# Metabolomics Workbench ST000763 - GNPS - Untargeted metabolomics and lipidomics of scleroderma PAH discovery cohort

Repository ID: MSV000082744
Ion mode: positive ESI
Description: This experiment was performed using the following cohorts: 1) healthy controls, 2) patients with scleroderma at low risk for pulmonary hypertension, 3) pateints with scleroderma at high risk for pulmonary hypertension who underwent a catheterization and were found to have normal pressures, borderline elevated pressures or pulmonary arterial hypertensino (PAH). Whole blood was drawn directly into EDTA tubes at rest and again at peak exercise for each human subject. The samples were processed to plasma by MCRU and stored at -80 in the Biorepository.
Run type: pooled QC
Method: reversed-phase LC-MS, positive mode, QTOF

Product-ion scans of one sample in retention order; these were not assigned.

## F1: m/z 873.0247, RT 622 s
263.238:3 313.268:4 337.275:3 339.286:2 551.509:6 573.484:27 573.582:2 575.503:100 577.522:23 599.503:74 601.519:20 603.531:5 837.721:4 855.745:28 855.844:2

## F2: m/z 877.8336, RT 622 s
263.237:2 264.241:3 265.251:2 575.502:12 576.508:47 577.512:88 578.518:100 579.526:77 580.530:57 601.519:9 602.523:44 603.527:88 604.529:79 605.540:8 606.546:6 842.757:4 860.769:27 874.991:2

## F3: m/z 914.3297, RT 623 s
608.860:4 609.866:41 610.874:46 611.880:35 612.886:21 613.892:8 614.898:1 914.328:100

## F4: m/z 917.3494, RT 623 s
611.880:14 612.885:96 613.892:69 614.896:9 917.343:100

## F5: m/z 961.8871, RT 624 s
88.112:4 102.129:7 104.072:3 116.144:12 117.145:4 264.266:2 575.504:2 578.532:2 632.631:9 633.642:9 674.519:5 856.841:6 874.882:7 879.743:100 926.804:19 926.846:2 944.799:9

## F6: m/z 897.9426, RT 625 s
264.262:23 369.354:28 552.519:28 575.516:43 576.506:58 577.518:25 578.525:33 598.481:18 598.504:23 598.583:26 599.504:33 600.501:97 602.499:21 602.527:27 624.494:31 624.512:22 625.514:15 626.510:15 782.572:54 810.598:30 880.747:100 880.859:24

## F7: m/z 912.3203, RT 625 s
264.267:3 287.235:3 577.518:6 591.534:13 599.506:9 601.518:11 603.533:12 605.555:4 607.851:21 608.859:26 609.865:23 610.874:15 611.881:9 612.884:8 613.520:4 625.516:6 627.537:8 894.840:3 894.867:7 895.791:4 900.800:4 912.312:100

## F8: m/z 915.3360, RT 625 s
593.547:1 601.522:1 609.868:3 610.872:36 611.880:39 612.884:25 613.893:8 614.896:2 615.537:1 617.546:1 632.632:1 896.877:3 915.333:100

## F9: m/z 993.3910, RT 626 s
88.111:20 100.109:46 975.800:100

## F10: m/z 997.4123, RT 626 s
88.075:7 88.113:26 100.114:7 114.094:2 997.408:100

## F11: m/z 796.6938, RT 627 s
100.113:27 184.072:29 368.191:12 370.363:9 495.442:8 523.471:100 551.497:39 579.538:10 745.523:4 794.141:8

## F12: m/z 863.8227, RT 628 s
549.484:4 550.491:5 552.507:4 561.487:8 562.491:13 563.503:49 564.507:95 565.519:34 566.521:62 575.502:29 576.507:61 577.519:29 578.522:53 589.521:45 590.522:100 591.533:7 592.539:13 603.533:14 604.538:35 605.551:5 606.555:10 846.764:7
